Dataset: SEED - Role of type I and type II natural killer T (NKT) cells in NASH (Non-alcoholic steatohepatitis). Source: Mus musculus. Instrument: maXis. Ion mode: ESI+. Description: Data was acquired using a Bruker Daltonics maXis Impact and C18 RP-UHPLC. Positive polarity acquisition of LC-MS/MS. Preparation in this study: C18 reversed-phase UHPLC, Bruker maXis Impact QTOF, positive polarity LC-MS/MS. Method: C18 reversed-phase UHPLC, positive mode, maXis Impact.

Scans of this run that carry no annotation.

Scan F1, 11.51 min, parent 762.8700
| m/z | интенсивность |
| :-: | :-: |
| 87.0456 | 39 |
| 117.0920 | 26 |
| 158.9654 | 54 |
| 175.1328 | 26 |
| 186.1278 | 27 |
| 216.9243 | 43 |
| 226.9515 | 100 |
| 389.2542 | 40 |
| 409.2666 | 32 |
| 409.7715 | 28 |
| 438.2937 | 41 |
| 447.3011 | 30 |
| 467.3077 | 36 |
| 496.3307 | 35 |
| 496.8420 | 28 |
| 505.3346 | 49 |
| 679.4633 | 38 |
| 737.4937 | 25 |

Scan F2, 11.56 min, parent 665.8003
| m/z | интенсивность |
| :-: | :-: |
| 87.0451 | 15 |
| 90.9791 | 27 |
| 117.0911 | 9 |
| 158.9646 | 55 |
| 175.1351 | 18 |
| 226.9516 | 100 |
| 313.1974 | 16 |
| 371.2402 | 14 |
| 389.2489 | 18 |
| 409.2686 | 13 |
| 467.3173 | 11 |
| 467.8110 | 16 |
| 496.8357 | 11 |
| 525.8534 | 10 |
| 563.3807 | 16 |
| 651.7763 | 12 |
| 662.4499 | 12 |
| 663.4251 | 14 |

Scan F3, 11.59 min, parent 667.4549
| m/z | интенсивность |
| :-: | :-: |
| 87.0462 | 4 |
| 90.9788 | 6 |
| 115.0737 | 2 |
| 117.0911 | 3 |
| 158.9658 | 18 |
| 163.0002 | 3 |
| 226.9156 | 2 |
| 226.9520 | 25 |
| 352.8373 | 2 |
| 371.2389 | 4 |
| 380.2481 | 4 |
| 389.2510 | 3 |
| 409.2649 | 6 |
| 409.7635 | 3 |
| 438.2815 | 3 |
| 447.2972 | 3 |
| 467.3121 | 3 |
| 667.4583 | 100 |

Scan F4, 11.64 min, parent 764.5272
| m/z | интенсивность |
| :-: | :-: |
| 101.0713 | 4 |
| 117.0900 | 4 |
| 158.9662 | 5 |
| 216.9244 | 3 |
| 226.9528 | 11 |
| 380.2494 | 4 |
| 380.7571 | 3 |
| 389.2552 | 4 |
| 409.2697 | 4 |
| 438.2878 | 7 |
| 438.7929 | 3 |
| 467.3151 | 4 |
| 467.8140 | 4 |
| 496.3291 | 4 |
| 496.8303 | 4 |
| 525.3533 | 5 |
| 554.3741 | 4 |
| 764.5295 | 100 |

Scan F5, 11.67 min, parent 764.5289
| m/z | интенсивность |
| :-: | :-: |
| 101.0720 | 3 |
| 117.0932 | 4 |
| 175.1339 | 3 |
| 226.9529 | 7 |
| 380.2472 | 4 |
| 380.7478 | 3 |
| 389.2520 | 3 |
| 409.2690 | 6 |
| 438.2895 | 8 |
| 447.2961 | 5 |
| 467.3085 | 5 |
| 467.8091 | 3 |
| 496.3320 | 7 |
| 496.8383 | 4 |
| 583.3907 | 4 |
| 621.4183 | 4 |
| 737.4994 | 4 |
| 764.5294 | 100 |

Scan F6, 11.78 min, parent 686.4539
| m/z | интенсивность |
| :-: | :-: |
| 87.0455 | 8 |
| 158.9650 | 7 |
| 216.9221 | 4 |
| 226.9528 | 11 |
| 243.9426 | 6 |
| 394.7412 | 4 |
| 475.2989 | 5 |
| 496.3279 | 4 |
| 667.4558 | 4 |
| 683.4312 | 5 |
| 684.4557 | 5 |
| 686.4570 | 100 |

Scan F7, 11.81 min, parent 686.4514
| m/z | интенсивность |
| :-: | :-: |
| 87.0464 | 10 |
| 158.9681 | 5 |
| 226.9541 | 10 |
| 448.2971 | 4 |
| 481.3050 | 5 |
| 621.4251 | 5 |
| 667.4580 | 4 |
| 667.7874 | 6 |
| 683.4407 | 4 |
| 684.9464 | 5 |
| 686.4547 | 100 |

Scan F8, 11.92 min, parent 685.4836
| m/z | интенсивность |
| :-: | :-: |
| 90.9793 | 44 |
| 158.9649 | 100 |
| 175.1343 | 36 |
| 176.0658 | 37 |
| 215.1426 | 46 |
| 226.9497 | 70 |
| 243.9446 | 51 |
| 322.7011 | 38 |
| 351.7339 | 40 |
| 380.7512 | 58 |
| 409.2674 | 55 |
| 438.2953 | 44 |
| 467.3140 | 35 |
| 505.3313 | 46 |
| 564.3846 | 42 |
| 621.4175 | 86 |
| 679.4582 | 84 |
| 683.4437 | 60 |

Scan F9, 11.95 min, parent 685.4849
| m/z | интенсивность |
| :-: | :-: |
| 87.0453 | 86 |
| 107.9668 | 39 |
| 158.9655 | 62 |
| 226.9523 | 100 |
| 233.1742 | 38 |
| 342.2188 | 53 |
| 380.2433 | 34 |
| 389.2488 | 46 |
| 409.2659 | 38 |
| 438.2898 | 97 |
| 447.2938 | 42 |
| 467.3170 | 51 |
| 496.3321 | 53 |
| 505.3234 | 42 |
| 525.3553 | 40 |
| 554.3709 | 36 |
| 621.4268 | 45 |
| 679.4601 | 62 |
